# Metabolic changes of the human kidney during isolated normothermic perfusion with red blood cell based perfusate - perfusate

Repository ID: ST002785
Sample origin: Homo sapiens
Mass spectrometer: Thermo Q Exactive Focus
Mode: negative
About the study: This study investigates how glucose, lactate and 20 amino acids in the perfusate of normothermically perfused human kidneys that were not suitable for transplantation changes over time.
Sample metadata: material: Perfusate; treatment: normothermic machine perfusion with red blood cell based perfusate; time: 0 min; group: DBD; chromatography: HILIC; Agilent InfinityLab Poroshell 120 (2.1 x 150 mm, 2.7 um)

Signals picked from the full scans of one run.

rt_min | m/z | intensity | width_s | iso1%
12.80 | 140.970 | 2.2e5 | 2 | -
12.80 | 80.012 | 1.7e5 | 17 | -
12.80 | 143.071 | 4.6e4 | 3 | -
12.80 | 145.051 | 3.0e4 | 3 | -
12.80 | 228.932 | 2.4e5 | 20 | -
12.80 | 174.899 | 5.9e4 | 2 | -
12.80 | 175.006 | 5.1e4 | 4 | -
12.80 | 221.104 | 4.6e4 | 19 | -
12.81 | 165.951 | 5.5e4 | 8 | -
12.81 | 178.980 | 4.2e4 | 6 | -
12.81 | 412.966 | 3.6e4 | 3 | -
12.81 | 452.080 | 3.6e4 | 1 | -
12.81 | 306.875 | 3.5e4 | 3 | -
12.81 | 174.895 | 2.5e5 | 10 | -
12.81 | 134.865 | 5.2e4 | 8 | -
12.81 | 138.999 | 5.1e4 | 5 | -
12.82 | 274.887 | 4.5e4 | 8 | -
12.82 | 302.947 | 3.2e4 | 4 | -
12.82 | 406.840 | 2.9e4 | 2 | -
12.82 | 296.913 | 2.8e4 | 12 | -
12.83 | 138.999 | 4.1e4 | 2 | -
12.83 | 130.060 | 3.8e4 | 4 | -
12.83 | 234.894 | 2.9e4 | 3 | -
12.83 | 117.056 | 3.9e4 | 14 | -
12.83 | 122.968 | 3.1e4 | 5 | -
12.84 | 308.060 | 1.7e5 | 17 | -
12.84 | 132.868 | 8.9e4 | 15 | -
12.84 | 74.033 | 5.0e4 | 5 | -
12.84 | 378.898 | 3.0e4 | 3 | -
12.84 | 138.936 | 2.9e4 | 2 | -
12.86 | 103.003 | 7.2e4 | 68 | -
12.86 | 201.025 | 4.0e4 | 32 | -
12.86 | 117.019 | 1.1e5 | 25 | -
12.86 | 197.012 | 7.1e4 | 7 | -
12.86 | 174.899 | 6.4e4 | 3 | -
12.86 | 214.910 | 3.6e4 | 21 | -
12.87 | 151.040 | 4.9e4 | 8 | -
12.87 | 172.088 | 4.2e4 | 3 | -
12.87 | 199.957 | 3.0e4 | 3 | -
12.88 | 140.981 | 5.3e4 | 3 | -
